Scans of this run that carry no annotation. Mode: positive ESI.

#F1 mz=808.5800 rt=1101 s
strong (>30%): 184.0763
medium (5-30%): 185.0561
weak (<5%): 186.0778

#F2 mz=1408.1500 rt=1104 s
strong (>30%): 703.6758 704.5840 886.6831 887.6348
medium (5-30%): 705.5450 888.5905
weak (<5%): 717.6212 718.6293

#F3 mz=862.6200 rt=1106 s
strong (>30%): 520.5402 844.6823
medium (5-30%): 538.5382

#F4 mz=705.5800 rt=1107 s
strong (>30%): 184.0736
medium (5-30%): 185.0772 186.0779
weak (<5%): 124.9998

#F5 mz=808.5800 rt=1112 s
strong (>30%): 184.0905
medium (5-30%): 185.0667

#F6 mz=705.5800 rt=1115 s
strong (>30%): 184.0735
medium (5-30%): 185.0771 186.0779
weak (<5%): 125.0001

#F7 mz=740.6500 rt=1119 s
strong (>30%): 184.0671
medium (5-30%): 185.0405 186.0498 599.5785 710.8073 722.6774

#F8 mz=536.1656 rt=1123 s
strong (>30%): 149.0451 281.0514 299.0622 415.0373
medium (5-30%): 147.0659 167.0556 221.0848 223.0639 326.9662 341.0184 344.9770 359.0290
weak (<5%): 225.0433 239.0951 503.1084

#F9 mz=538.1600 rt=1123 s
strong (>30%): 149.0452 281.0516 282.0521 283.0488 299.0622 300.0627 301.0594 417.0358
medium (5-30%): 147.0660 150.0439 151.0419 167.0556 221.0849 223.0663 225.0585 326.9654 328.9636 341.0191 343.0164 344.9771 345.9788 346.9744 359.0298 361.0269 415.0377 416.0376 419.8527 478.8665

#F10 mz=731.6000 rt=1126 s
strong (>30%): 184.0735
medium (5-30%): 185.0772 186.0779

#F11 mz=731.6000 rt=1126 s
strong (>30%): 184.0416 185.0687
medium (5-30%): 186.0861 713.7037
weak (<5%): 682.2543

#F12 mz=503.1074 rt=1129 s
strong (>30%): 149.0450 281.0512 299.0619 326.9660 344.9769 415.0370
medium (5-30%): 147.0658 167.0554 221.0845 239.0949 341.0183 359.0291

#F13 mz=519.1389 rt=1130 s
strong (>30%): 149.0449 281.0516 299.0617
medium (5-30%): 147.0656 221.0837 223.0648 326.9666 341.0163 344.9768 359.0275 415.0396
weak (<5%): 100.9134 167.0567 409.6606

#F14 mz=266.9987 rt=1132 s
strong (>30%): 188.9588 235.9686 242.2306

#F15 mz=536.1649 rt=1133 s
strong (>30%): 149.0450 281.0513 299.0620 415.0369
medium (5-30%): 147.0658 167.0556 221.0846 223.0637 326.9663 341.0179 344.9765 359.0289
weak (<5%): 225.0432 239.0946

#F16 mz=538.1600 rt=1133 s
strong (>30%): 149.0449 281.0512 282.0519 283.0484 299.0615 301.0592 417.0346
medium (5-30%): 147.0659 150.0429 151.0415 167.0548 221.0841 223.0646 225.0600 300.0621 326.9648 327.9673 328.9631 341.0181 342.0196 343.0159 344.9751 345.9764 346.9749 361.0259 415.0362 416.0385 505.1057

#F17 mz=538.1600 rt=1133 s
strong (>30%): 505.1599 521.1075
medium (5-30%): 281.1137 282.0639 283.0904
weak (<5%): 504.2632

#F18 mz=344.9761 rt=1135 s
strong (>30%): 111.1222 167.1732 190.9412 213.2211 227.1843 231.1063 241.1671 243.7374 251.1287 283.2829 285.1979 299.0096 309.2820 329.0834
medium (5-30%): 255.2676

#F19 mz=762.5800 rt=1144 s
strong (>30%): 184.0736 185.0772 186.0779
medium (5-30%): 187.0815
weak (<5%): 124.9999

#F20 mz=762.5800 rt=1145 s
strong (>30%): 184.0542 185.0677 186.0578
medium (5-30%): 187.1273

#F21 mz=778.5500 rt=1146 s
strong (>30%): 478.4623 649.9624
medium (5-30%): 479.4698 490.6650 502.5908 503.4239 521.7071 637.8521 650.8122 748.6423
weak (<5%): 638.5253

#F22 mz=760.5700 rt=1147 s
strong (>30%): 184.0663
medium (5-30%): 185.0898 186.0709

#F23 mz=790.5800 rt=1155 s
strong (>30%): 184.0672
medium (5-30%): 502.3849 550.3867 605.5961 649.6100 662.4750
weak (<5%): 478.4237 504.4225 650.5236

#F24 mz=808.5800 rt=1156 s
strong (>30%): 748.6104 749.5284
medium (5-30%): 184.0747 624.5662 747.8340
weak (<5%): 625.5577

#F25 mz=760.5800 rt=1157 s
strong (>30%): 184.0461
medium (5-30%): 185.1026 186.0816

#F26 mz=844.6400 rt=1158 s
strong (>30%): 785.5765 786.6292 806.6041
medium (5-30%): 184.1250 784.6528 807.5663
weak (<5%): 661.5466 826.5779

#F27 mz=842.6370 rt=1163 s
strong (>30%): 146.9820 659.5020
medium (5-30%): 184.0734 637.5187 754.8653 783.4992
weak (<5%): 158.1106 182.1892 213.9815 275.8282 495.0604 522.1646 535.9954 580.0994 590.7396 676.1976 705.6547

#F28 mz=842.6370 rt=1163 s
strong (>30%): 783.5644 784.6183
medium (5-30%): 659.5530

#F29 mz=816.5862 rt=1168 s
strong (>30%): 184.0322
medium (5-30%): 550.3200 757.5428
weak (<5%): 675.6942

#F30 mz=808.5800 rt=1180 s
strong (>30%): 184.0852 748.6109
medium (5-30%): 624.5936 747.8068 749.5930
weak (<5%): 625.6713

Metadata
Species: Homo sapiens
Mass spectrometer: LTQ Velos ETD
Preparation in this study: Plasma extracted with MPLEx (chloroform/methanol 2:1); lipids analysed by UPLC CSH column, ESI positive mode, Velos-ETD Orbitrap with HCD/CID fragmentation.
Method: LC-MS/MS lipidomics, positive mode
Clinical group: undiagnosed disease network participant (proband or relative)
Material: blood plasma
Study: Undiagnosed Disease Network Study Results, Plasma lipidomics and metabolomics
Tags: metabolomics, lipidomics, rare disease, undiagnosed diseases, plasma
